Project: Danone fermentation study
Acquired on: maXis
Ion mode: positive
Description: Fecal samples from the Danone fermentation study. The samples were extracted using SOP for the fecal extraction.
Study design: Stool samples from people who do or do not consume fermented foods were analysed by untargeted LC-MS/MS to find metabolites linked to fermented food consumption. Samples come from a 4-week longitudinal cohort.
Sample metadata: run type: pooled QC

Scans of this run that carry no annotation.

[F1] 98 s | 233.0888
221.081 <0.425>,
218.066 <0.438>,
215.024 <1.000>,
212.007 <0.329>,
210.022 <0.274>,
209.066 <0.384>,
209.043 <0.411>,
208.974 <0.288>,
205.958 <0.384>,
197.007 <0.617>,
190.966 <0.329>,
188.110 <0.589>,
186.077 <0.370>,
160.946 <0.315>,
117.001 <0.452>,
105.029 <0.520>,
105.018 <0.315>

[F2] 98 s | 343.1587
164.075 <0.130>,
163.075 <1.000>,
105.033 <0.302>

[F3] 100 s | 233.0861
215.023 <1.000>,
209.065 <0.156>,
199.086 <0.150>,
198.006 <0.132>,
197.015 <0.240>,
179.006 <0.252>,
162.974 <0.150>,
137.086 <0.144>,
105.036 <0.365>

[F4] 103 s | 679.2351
366.138 <0.170>,
365.137 <1.000>,
365.087 <0.050>,
339.113 <0.045>,
338.103 <0.066>,
337.105 <0.482>

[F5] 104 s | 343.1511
300.992 <0.030>,
285.006 <0.030>,
164.076 <0.134>,
163.075 <1.000>,
150.052 <0.031>,
106.035 <0.031>,
105.033 <0.206>

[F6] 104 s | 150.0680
146.028 <0.070>,
137.039 <0.108>,
132.003 <0.083>,
105.033 <1.000>

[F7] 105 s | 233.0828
218.072 <0.856>,
218.027 <0.189>,
215.022 <1.000>,
209.066 <0.360>,
209.033 <0.189>,
206.956 <0.315>,
197.017 <0.261>,
183.023 <0.252>,
170.964 <0.333>,
160.985 <0.198>,
159.110 <0.252>,
135.120 <0.189>,
105.033 <0.810>

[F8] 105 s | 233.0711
228.957 <0.167>,
222.076 <0.208>,
215.025 <0.450>,
214.966 <0.208>,
209.068 <1.000>,
197.012 <0.408>,
180.964 <0.283>,
178.997 <0.242>,
105.034 <0.791>

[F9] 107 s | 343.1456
164.078 <0.106>,
163.075 <1.000>,
106.038 <0.036>,
105.032 <0.113>

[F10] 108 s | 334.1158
314.156 <0.037>,
311.061 <0.037>,
288.081 <0.042>,
277.092 <0.030>,
242.988 <0.033>,
230.891 <0.035>,
215.020 <0.050>,
183.017 <0.030>,
164.032 <0.033>,
150.083 <0.052>,
150.061 <0.254>,
149.060 <1.000>,
149.029 <0.081>,
105.032 <0.150>

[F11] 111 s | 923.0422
790.992 <0.117>,
789.992 <1.000>,
678.967 <0.186>,
677.973 <0.790>,
657.968 <0.160>,
566.949 <0.103>,
565.961 <0.362>,
563.971 <0.093>,
545.965 <0.088>,
543.959 <0.137>,
454.943 <0.080>,
453.955 <0.148>,
431.947 <0.095>,
337.945 <0.115>,
321.932 <0.219>,
319.934 <0.220>,
268.924 <0.086>,
250.913 <0.130>,
249.928 <0.096>,
247.934 <0.264>,
236.964 <0.081>,
229.924 <0.111>

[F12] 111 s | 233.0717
230.985 <0.128>,
215.023 <0.348>,
210.065 <0.170>,
209.065 <1.000>,
191.061 <0.163>,
189.038 <0.135>,
187.995 <0.135>,
175.053 <0.248>,
160.987 <0.177>,
105.032 <0.511>

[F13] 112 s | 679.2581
366.141 <0.217>,
365.135 <1.000>,
338.106 <0.136>,
337.104 <0.421>

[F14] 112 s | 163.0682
139.982 <0.228>,
136.950 <0.264>,
117.052 <0.200>,
105.033 <1.000>,
98.975 <0.207>,
79.949 <0.228>

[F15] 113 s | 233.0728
229.996 <0.101>,
218.051 <0.182>,
215.024 <1.000>,
209.067 <0.421>,
197.004 <0.119>,
191.961 <0.101>,
173.000 <0.251>,
167.916 <0.145>,
163.990 <0.101>,
160.992 <0.163>,
145.015 <0.157>,
144.061 <0.189>,
136.928 <0.182>,
106.035 <0.189>,
105.031 <0.302>,
98.986 <0.145>

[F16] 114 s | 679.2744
427.274 <0.030>,
406.853 <0.030>,
391.088 <0.047>,
366.140 <0.372>,
365.136 <1.000>,
338.103 <0.166>,
337.104 <0.614>,
107.852 <0.032>

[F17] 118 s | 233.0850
229.930 <0.253>,
228.968 <0.299>,
215.028 <0.736>,
209.063 <1.000>,
197.010 <0.575>,
178.999 <0.345>,
133.966 <0.264>,
105.033 <0.804>,
105.009 <0.241>

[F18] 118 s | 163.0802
157.005 <0.132>,
143.036 <0.213>,
139.969 <0.272>,
135.085 <0.162>,
117.050 <0.250>,
105.032 <1.000>,
105.008 <0.118>

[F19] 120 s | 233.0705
218.066 <0.297>,
215.021 <0.483>,
209.064 <0.288>,
192.993 <0.390>,
179.008 <0.280>,
178.986 <0.152>,
168.944 <0.169>,
160.992 <0.195>,
145.967 <0.203>,
145.008 <0.178>,
134.985 <0.161>,
115.957 <0.203>,
105.034 <1.000>

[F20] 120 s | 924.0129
924.022 <0.051>,
922.011 <1.000>,
789.992 <0.109>,
677.981 <0.081>,
565.958 <0.049>

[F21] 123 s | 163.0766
163.074 <1.000>,
158.992 <0.063>,
157.995 <0.053>,
139.986 <0.041>,
118.048 <0.068>,
113.024 <0.075>,
106.037 <0.087>,
105.034 <0.542>,
89.939 <0.058>

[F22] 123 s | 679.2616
367.148 <0.038>,
366.140 <0.237>,
365.135 <1.000>,
338.108 <0.154>,
337.104 <0.487>,
265.015 <0.032>

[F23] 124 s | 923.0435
807.989 <0.096>,
790.995 <0.157>,
789.986 <1.000>,
678.982 <0.181>,
677.975 <0.999>,
675.975 <0.130>,
657.966 <0.085>,
655.974 <0.095>,
565.958 <0.426>,
545.950 <0.098>,
453.948 <0.160>,
451.950 <0.100>,
433.951 <0.123>,
321.928 <0.182>,
319.933 <0.224>,
317.939 <0.089>,
299.927 <0.082>,
250.913 <0.082>,
247.931 <0.233>,
245.937 <0.163>,
229.922 <0.100>,
167.939 <0.090>

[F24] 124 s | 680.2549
366.142 <0.211>,
365.136 <1.000>,
365.071 <0.031>,
339.120 <0.047>,
338.111 <0.045>,
337.103 <0.502>,
285.034 <0.030>

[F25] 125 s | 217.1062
217.104 <0.322>,
215.017 <0.303>,
198.004 <0.061>,
197.011 <0.143>,
179.007 <0.165>,
176.932 <0.055>,
174.954 <0.047>,
169.157 <0.085>,
163.065 <0.063>,
160.989 <0.052>,
154.940 <0.102>,
105.034 <1.000>

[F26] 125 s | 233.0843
217.094 <0.230>,
210.970 <0.221>,
210.077 <0.310>,
209.066 <1.000>,
197.010 <0.248>,
194.952 <0.274>,
190.099 <0.195>,
183.956 <0.283>,
179.000 <0.150>,
151.031 <0.150>,
149.063 <0.221>,
106.033 <0.221>,
105.032 <0.628>,
77.036 <0.150>

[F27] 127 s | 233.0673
226.965 <0.208>,
220.002 <0.185>,
218.074 <1.000>,
218.020 <0.192>,
215.018 <0.577>,
210.019 <0.246>,
209.072 <0.269>,
209.048 <0.262>,
196.926 <0.262>,
179.004 <0.446>,
172.950 <0.300>,
164.972 <0.215>,
150.036 <0.315>,
105.031 <0.838>

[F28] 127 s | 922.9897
790.991 <0.089>,
789.991 <1.000>,
677.977 <0.678>,
657.980 <0.094>,
655.981 <0.081>,
565.961 <0.233>,
545.965 <0.067>,
454.942 <0.098>,
453.945 <0.168>,
433.943 <0.157>,
411.942 <0.093>,
328.964 <0.068>,
321.929 <0.184>,
319.932 <0.112>,
301.918 <0.066>,
299.926 <0.073>,
259.932 <0.063>,
256.965 <0.090>,
250.909 <0.070>,
247.932 <0.271>,
246.921 <0.126>,
185.949 <0.092>

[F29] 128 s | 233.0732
228.962 <0.210>,
223.952 <0.189>,
215.017 <0.161>,
209.076 <0.238>,
208.968 <0.217>,
197.006 <0.196>,
193.049 <0.154>,
191.101 <0.189>,
191.025 <0.224>,
163.005 <0.147>,
116.987 <0.182>,
105.033 <1.000>,
95.046 <0.140>

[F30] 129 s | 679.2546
600.034 <0.031>,
373.850 <0.045>,
367.141 <0.050>,
366.139 <0.261>,
365.136 <1.000>,
346.043 <0.033>,
338.106 <0.186>,
337.104 <0.472>,
250.831 <0.037>,
149.053 <0.031>

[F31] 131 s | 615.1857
339.110 <0.053>,
338.106 <0.203>,
337.104 <1.000>,
301.074 <0.102>

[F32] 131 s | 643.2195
537.725 <0.031>,
367.144 <0.037>,
366.140 <0.239>,
365.135 <1.000>,
365.076 <0.044>,
337.107 <0.032>,
331.292 <0.032>,
301.070 <0.129>,
301.033 <0.031>,
149.060 <0.035>

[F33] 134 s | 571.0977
365.135 <0.034>,
303.070 <0.048>,
302.076 <0.134>,
301.074 <1.000>,
294.015 <0.052>,
293.015 <0.135>,
279.091 <0.037>

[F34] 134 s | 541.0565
273.027 <0.118>,
272.033 <0.114>,
271.031 <1.000>,
156.011 <0.508>

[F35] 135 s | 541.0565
273.029 <0.095>,
272.033 <0.118>,
271.031 <1.000>,
157.015 <0.050>,
156.011 <0.410>,
116.027 <0.032>,
108.044 <0.034>

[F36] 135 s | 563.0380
363.005 <0.108>,
344.997 <0.112>,
326.998 <0.031>,
311.015 <0.057>,
295.111 <0.034>,
295.015 <0.085>,
294.014 <0.121>,
293.013 <1.000>,
290.012 <0.036>,
279.094 <0.068>,
272.039 <0.049>,
271.031 <0.312>,
156.010 <0.090>

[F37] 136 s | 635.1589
615.985 <0.067>,
591.223 <0.083>,
578.432 <0.078>,
541.431 <0.067>,
538.073 <0.058>,
514.949 <0.065>,
508.914 <0.058>,
492.475 <0.069>,
417.090 <0.060>,
384.926 <0.074>,
366.142 <0.253>,
365.135 <1.000>,
365.051 <0.065>,
363.198 <0.072>,
360.051 <0.063>,
354.088 <0.076>,
329.934 <0.085>,
283.000 <0.072>,
275.142 <0.060>,
149.061 <0.114>,
142.980 <0.056>,
115.022 <0.065>

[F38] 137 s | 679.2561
368.150 <0.031>,
367.154 <0.040>,
366.143 <0.308>,
365.136 <1.000>,
338.106 <0.109>,
337.104 <0.510>,
312.909 <0.034>

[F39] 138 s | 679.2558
650.000 <0.031>,
366.142 <0.160>,
365.137 <1.000>,
365.086 <0.044>,
338.105 <0.103>,
337.104 <0.366>

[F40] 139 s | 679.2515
367.145 <0.043>,
366.141 <0.169>,
365.135 <1.000>,
338.109 <0.059>,
337.102 <0.354>

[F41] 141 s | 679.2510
366.139 <0.162>,
365.135 <1.000>,
338.110 <0.077>,
338.077 <0.032>,
337.104 <0.489>,
287.872 <0.036>

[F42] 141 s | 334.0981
334.098 <0.180>,
288.917 <0.033>,
197.018 <0.031>,
179.023 <0.035>,
150.062 <0.098>,
149.060 <1.000>,
106.037 <0.031>,
105.034 <0.135>

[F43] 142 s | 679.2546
367.141 <0.048>,
366.137 <0.132>,
365.134 <1.000>,
338.105 <0.102>,
337.105 <0.437>

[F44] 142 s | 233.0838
219.076 <0.176>,
219.016 <0.183>,
218.072 <0.519>,
217.139 <0.145>,
215.025 <0.855>,
214.989 <0.145>,
211.948 <0.153>,
211.206 <0.198>,
209.063 <1.000>,
197.011 <0.397>,
193.927 <0.237>,
179.001 <0.756>,
178.064 <0.321>,
118.976 <0.160>,
105.032 <0.633>,
105.014 <0.237>,
103.956 <0.206>,
102.968 <0.237>,
95.050 <0.160>

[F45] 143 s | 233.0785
233.076 <1.000>,
218.068 <0.026>,
215.023 <0.042>,
211.029 <0.018>,
209.065 <0.106>,
208.981 <0.021>,
197.016 <0.109>,
190.981 <0.018>,
188.037 <0.025>,
179.140 <0.032>,
166.985 <0.022>,
133.964 <0.021>,
105.032 <0.033>,
77.039 <0.027>

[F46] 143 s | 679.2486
366.140 <0.198>,
366.094 <0.030>,
365.136 <1.000>,
338.110 <0.153>,
337.103 <0.549>

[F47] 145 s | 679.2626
366.136 <0.198>,
365.135 <1.000>,
365.091 <0.038>,
338.111 <0.076>,
337.107 <0.551>

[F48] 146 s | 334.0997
334.096 <0.131>,
150.068 <0.076>,
149.059 <1.000>,
105.033 <0.086>

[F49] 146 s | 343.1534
339.094 <0.031>,
315.061 <0.037>,
283.037 <0.037>,
164.077 <0.174>,
163.074 <1.000>,
149.058 <0.041>,
149.041 <0.032>,
105.034 <0.359>

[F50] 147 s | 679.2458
367.142 <0.041>,
366.139 <0.234>,
365.136 <1.000>,
338.105 <0.071>,
337.106 <0.458>

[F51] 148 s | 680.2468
367.143 <0.031>,
366.138 <0.204>,
365.136 <1.000>,
338.111 <0.068>,
337.104 <0.574>

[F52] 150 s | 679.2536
367.147 <0.040>,
366.137 <0.272>,
365.136 <1.000>,
365.092 <0.058>,
339.108 <0.057>,
338.105 <0.101>,
337.104 <0.520>

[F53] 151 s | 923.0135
923.010 <1.000>,
790.993 <0.071>,
789.992 <0.463>,
769.981 <0.059>,
678.967 <0.056>,
677.977 <0.307>,
675.987 <0.042>,
657.973 <0.064>,
565.971 <0.115>,
563.972 <0.065>,
453.945 <0.149>,
451.952 <0.058>,
433.944 <0.146>,
431.949 <0.051>,
341.937 <0.078>,
339.936 <0.050>,
321.926 <0.092>,
319.935 <0.037>,
250.913 <0.054>,
248.921 <0.048>,
247.934 <0.136>,
245.937 <0.042>

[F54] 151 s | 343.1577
299.878 <0.035>,
164.079 <0.117>,
163.076 <1.000>,
105.033 <0.160>

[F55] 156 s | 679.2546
366.138 <0.164>,
365.136 <1.000>,
338.110 <0.103>,
337.104 <0.574>

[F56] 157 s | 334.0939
334.097 <0.213>,
315.351 <0.042>,
305.126 <0.030>,
285.059 <0.034>,
267.064 <0.042>,
267.027 <0.041>,
261.912 <0.030>,
215.021 <0.065>,
203.012 <0.032>,
197.014 <0.045>,
194.080 <0.037>,
171.012 <0.043>,
151.099 <0.035>,
151.063 <0.032>,
150.063 <0.286>,
149.059 <1.000>,
123.119 <0.042>,
105.033 <0.105>

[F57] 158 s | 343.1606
164.080 <0.151>,
163.076 <1.000>,
106.034 <0.064>,
105.033 <0.186>

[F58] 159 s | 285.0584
273.034 <0.034>,
263.991 <0.033>,
253.826 <0.049>,
246.050 <0.048>,
157.013 <0.083>,
156.011 <1.000>,
136.966 <0.031>,
133.067 <0.037>,
130.016 <0.040>,
110.056 <0.032>,
108.072 <0.044>,
108.046 <0.128>,
92.050 <0.097>,
92.035 <0.045>

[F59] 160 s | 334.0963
334.094 <0.149>,
151.095 <0.035>,
150.063 <0.150>,
149.058 <1.000>,
105.034 <0.074>

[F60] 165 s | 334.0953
334.094 <0.250>,
325.954 <0.031>,
285.068 <0.034>,
253.103 <0.034>,
216.013 <0.031>,
197.013 <0.031>,
150.062 <0.128>,
149.058 <1.000>,
106.033 <0.041>,
105.036 <0.236>

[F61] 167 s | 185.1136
185.117 <1.000>,
167.142 <0.041>,
163.117 <0.064>,
162.909 <0.046>,
159.970 <0.097>,
155.976 <0.051>,
143.063 <0.102>,
142.987 <0.071>,
140.993 <0.048>,
139.088 <0.059>,
135.938 <0.082>,
125.973 <0.071>,
125.059 <0.064>,
118.939 <0.043>,
113.960 <0.105>,
97.062 <0.048>

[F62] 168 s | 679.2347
367.149 <0.046>,
366.139 <0.180>,
365.136 <1.000>,
339.115 <0.039>,
338.109 <0.096>,
337.105 <0.609>,
149.058 <0.043>

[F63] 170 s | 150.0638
150.062 <0.759>,
131.932 <0.217>,
129.014 <0.158>,
127.926 <0.232>,
120.978 <0.158>,
112.010 <0.153>,
107.038 <0.103>,
106.036 <0.108>,
105.034 <1.000>,
80.991 <0.128>,
77.041 <0.138>
